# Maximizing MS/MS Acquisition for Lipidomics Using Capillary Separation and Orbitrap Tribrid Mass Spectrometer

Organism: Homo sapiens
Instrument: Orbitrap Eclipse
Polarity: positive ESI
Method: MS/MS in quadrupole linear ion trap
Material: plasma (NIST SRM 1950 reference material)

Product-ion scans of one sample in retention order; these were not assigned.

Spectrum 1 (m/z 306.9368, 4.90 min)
above 30% of base peak: 90.9610; 170.9621 | 5-30%: 58.9251; 84.0990; 86.0091; 99.0800; 100.0741; 102.1070; 143.0370; 150.1980; 163.8441; 164.9400; 166.1231; 169.0870; 182.8650; 183.9940; 184.9370; 187.0701; 208.9290; 212.9491; 223.1990; 228.9201; 247.0591; 270.8900; 286.1190; 289.2340 | below 5%: 57.0611; 85.0491; 95.0670; 120.9880; 162.8810; 201.0120; 202.1790; 203.1910; 261.2890

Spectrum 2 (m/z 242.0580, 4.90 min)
above 30% of base peak: 86.0650; 126.0440; 157.9991; 159.9750; 175.9310; 213.9080; 216.1100 | 5-30%: 56.8940; 57.9251; 81.0201; 85.0350; 88.0061; 100.0101; 114.0711; 123.0850; 130.0080; 164.1530; 234.0880 | below 5%: 84.0350; 223.9290; 232.0081

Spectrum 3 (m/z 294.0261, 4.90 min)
above 30% of base peak: 225.0020 | 5-30%: 72.9441; 90.9670; 123.0790; 202.1501; 226.9500 | below 5%: 143.1210; 216.0741

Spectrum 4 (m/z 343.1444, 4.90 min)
above 30% of base peak: 202.1100; 202.9621; 220.0811; 221.0720 | 5-30%: 56.9880; 72.9501; 85.0440; 87.0250; 89.0790; 91.0310; 102.0230; 123.1441; 133.0110; 144.1121; 163.0400; 164.0070; 207.2531; 223.9001; 243.9320; 251.2670; 297.9951; 315.9500; 327.2561; 327.8580 | below 5%: 71.0281; 95.1290; 96.8590; 98.9470; 109.0941; 129.8790; 142.1410; 212.1100; 256.2971; 284.8921; 302.7810

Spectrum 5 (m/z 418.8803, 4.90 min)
above 30% of base peak: 71.1000; 85.0220; 91.0000; 148.9280; 220.9440; 282.7910; 350.7170 | 5-30%: 64.9920; 80.9981; 93.0430; 141.8910; 163.9640; 181.2161; 223.2181; 240.8821; 260.0710; 283.2060; 288.8470; 290.7120; 292.8440; 295.8800; 296.2701; 298.8390; 300.8380; 330.7170; 338.9180; 340.1370; 351.0760; 354.7260; 360.7030; 361.3530; 368.7970; 380.7910; 388.9930; 390.9560; 400.9871

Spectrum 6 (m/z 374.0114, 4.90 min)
above 30% of base peak: 72.9890; 90.9180; 164.1030; 176.1210; 232.8791; 250.8851 | 5-30%: 74.0211; 74.8760; 93.0320; 123.0850; 151.0840; 196.9270; 213.0980; 214.8610; 225.0401; 225.9741; 253.2780; 268.7270; 271.7491; 285.2680; 285.7970; 286.1660; 287.2220; 288.0260; 288.8430; 302.0670; 305.9120; 307.0900; 314.8830; 316.1980; 324.0961; 328.1350; 342.2110; 345.8040; 356.3480; 358.2691

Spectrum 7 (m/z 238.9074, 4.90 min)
above 30% of base peak: 73.0280; 91.1040; 221.1021 | 5-30%: 44.9170; 56.9290; 58.9730; 88.9500; 104.9700; 123.1120; 149.0170; 160.9951 | below 5%: 71.0321; 74.9550; 85.0711; 111.1051; 118.9550; 133.0750; 163.0520; 166.8620

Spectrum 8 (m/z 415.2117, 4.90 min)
above 30% of base peak: 119.0731; 344.9290 | 5-30%: 73.0000; 91.0581; 202.0360; 219.7730; 220.1500; 273.9580 | below 5%: 142.8970; 159.0751; 233.0860; 397.0120

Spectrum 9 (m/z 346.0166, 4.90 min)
above 30% of base peak: 102.1301; 204.9810; 222.0620; 223.0500; 246.1780 | 5-30%: 61.9011; 99.0340; 101.0430; 123.0991; 145.0100; 164.0451; 189.0631; 203.9900; 205.9530; 317.9750 | below 5%: 81.0440

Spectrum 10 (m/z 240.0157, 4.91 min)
above 30% of base peak: 86.0430; 98.9850; 116.9720; 124.9510; 222.1120 | 5-30%: 44.9620; 54.9450; 56.9400; 58.0181; 59.0030; 59.9500; 74.0660; 83.0561; 84.0731; 88.0411; 88.9811; 90.9791; 92.0790; 100.0451; 103.0701; 105.0450; 108.8580; 126.1541; 127.8610; 135.0540; 141.9901; 155.9290; 157.8890; 166.8150; 184.1100; 193.9810; 198.8860; 211.9130; 212.2640; 213.9240; 214.2680

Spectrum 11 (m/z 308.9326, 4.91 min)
above 30% of base peak: 58.9831; 91.0130 | 5-30%: 80.9360; 105.1061; 117.0600; 122.9830; 172.9491; 240.8560; 270.7810 | below 5%: 56.9760; 137.1001; 212.9801; 280.9171; 288.7831; 291.1020

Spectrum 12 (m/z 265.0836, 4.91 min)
above 30% of base peak: 57.0391; 102.0770; 123.0720; 144.9910; 158.9621 | 5-30%: 43.9140; 54.8990; 58.9750; 61.9490; 66.9640; 72.8840; 80.9930; 85.0721; 95.0280; 98.9750; 100.0811; 116.9980; 121.1200; 128.1000; 128.9320; 135.0780; 143.0230; 148.8820; 163.1580; 165.0041; 176.9620; 193.1190; 202.1370; 205.2150; 209.0620; 215.1091; 222.0450; 222.9311; 224.0211; 245.9590; 247.1001
